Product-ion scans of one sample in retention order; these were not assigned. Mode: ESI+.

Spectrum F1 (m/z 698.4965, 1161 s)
mass_to_charge:698.5000 | rel:19
mass_to_charge:654.4454 | rel:3
mass_to_charge:653.4421 | rel:9
mass_to_charge:135.0799 | rel:5
mass_to_charge:133.0641 | rel:2
mass_to_charge:129.0542 | rel:6
mass_to_charge:120.0882 | rel:10
mass_to_charge:119.0849 | rel:100
mass_to_charge:111.0435 | rel:5
mass_to_charge:91.0537 | rel:4

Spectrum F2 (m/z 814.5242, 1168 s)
mass_to_charge:814.5226 | rel:18
mass_to_charge:301.1982 | rel:14
mass_to_charge:300.1952 | rel:100
mass_to_charge:167.1422 | rel:5

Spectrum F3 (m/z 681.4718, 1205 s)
mass_to_charge:681.4724 | rel:15
mass_to_charge:133.0638 | rel:3
mass_to_charge:120.0879 | rel:11
mass_to_charge:119.0847 | rel:100
mass_to_charge:115.0861 | rel:3
mass_to_charge:91.0539 | rel:4

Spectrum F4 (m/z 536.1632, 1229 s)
mass_to_charge:536.1645 | rel:17
mass_to_charge:519.1404 | rel:15
mass_to_charge:504.1070 | rel:9
mass_to_charge:503.1062 | rel:30
mass_to_charge:344.9759 | rel:18
mass_to_charge:326.9650 | rel:13
mass_to_charge:300.0619 | rel:21
mass_to_charge:299.0612 | rel:100
mass_to_charge:283.0331 | rel:9
mass_to_charge:282.0501 | rel:21
mass_to_charge:281.0497 | rel:77
mass_to_charge:239.0943 | rel:9
mass_to_charge:225.0435 | rel:9
mass_to_charge:221.0836 | rel:11
mass_to_charge:167.0544 | rel:16
mass_to_charge:149.0437 | rel:47
mass_to_charge:147.0648 | rel:48
mass_to_charge:73.0457 | rel:32

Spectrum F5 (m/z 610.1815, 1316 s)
mass_to_charge:610.1844 | rel:74
mass_to_charge:418.9982 | rel:10
mass_to_charge:400.9853 | rel:11
mass_to_charge:357.0681 | rel:16
mass_to_charge:356.0720 | rel:30
mass_to_charge:355.0703 | rel:94
mass_to_charge:300.0638 | rel:10
mass_to_charge:299.0625 | rel:35
mass_to_charge:286.0105 | rel:13
mass_to_charge:285.0103 | rel:45
mass_to_charge:281.0509 | rel:39
mass_to_charge:266.9991 | rel:47
mass_to_charge:239.0953 | rel:33
mass_to_charge:222.0843 | rel:11
mass_to_charge:221.0840 | rel:55
mass_to_charge:149.0447 | rel:39
mass_to_charge:147.0654 | rel:38
mass_to_charge:73.0462 | rel:100

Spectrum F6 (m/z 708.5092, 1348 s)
mass_to_charge:708.5112 | rel:67
mass_to_charge:665.4597 | rel:5
mass_to_charge:664.4566 | rel:22
mass_to_charge:663.4530 | rel:51
mass_to_charge:608.3945 | rel:5
mass_to_charge:607.3895 | rel:13
mass_to_charge:552.3314 | rel:15
mass_to_charge:551.3290 | rel:50
mass_to_charge:497.2743 | rel:5
mass_to_charge:496.2698 | rel:33
mass_to_charge:495.2657 | rel:100
mass_to_charge:440.2061 | rel:6
mass_to_charge:439.2029 | rel:30
mass_to_charge:383.1398 | rel:4

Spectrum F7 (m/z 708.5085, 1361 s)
mass_to_charge:708.5090 | rel:68
mass_to_charge:665.4587 | rel:5
mass_to_charge:664.4547 | rel:25
mass_to_charge:663.4512 | rel:53
mass_to_charge:608.3925 | rel:6
mass_to_charge:607.3899 | rel:14
mass_to_charge:552.3301 | rel:17
mass_to_charge:551.3273 | rel:51
mass_to_charge:497.2709 | rel:5
mass_to_charge:496.2688 | rel:33
mass_to_charge:495.2645 | rel:100
mass_to_charge:440.2065 | rel:7
mass_to_charge:439.2017 | rel:33
mass_to_charge:383.1400 | rel:4

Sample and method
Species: Burkholderia
Acquired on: impact
Preparation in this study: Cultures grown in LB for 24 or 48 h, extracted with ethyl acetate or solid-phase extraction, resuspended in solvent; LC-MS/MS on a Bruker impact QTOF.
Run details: medium: LB; time: 48 h; strain: Burkholderia thailandensis E264; extract: ethyl acetate
Data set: Burkholderia trimethoprim LB
Keywords: Burkholderia, Trimethoprim
MassIVE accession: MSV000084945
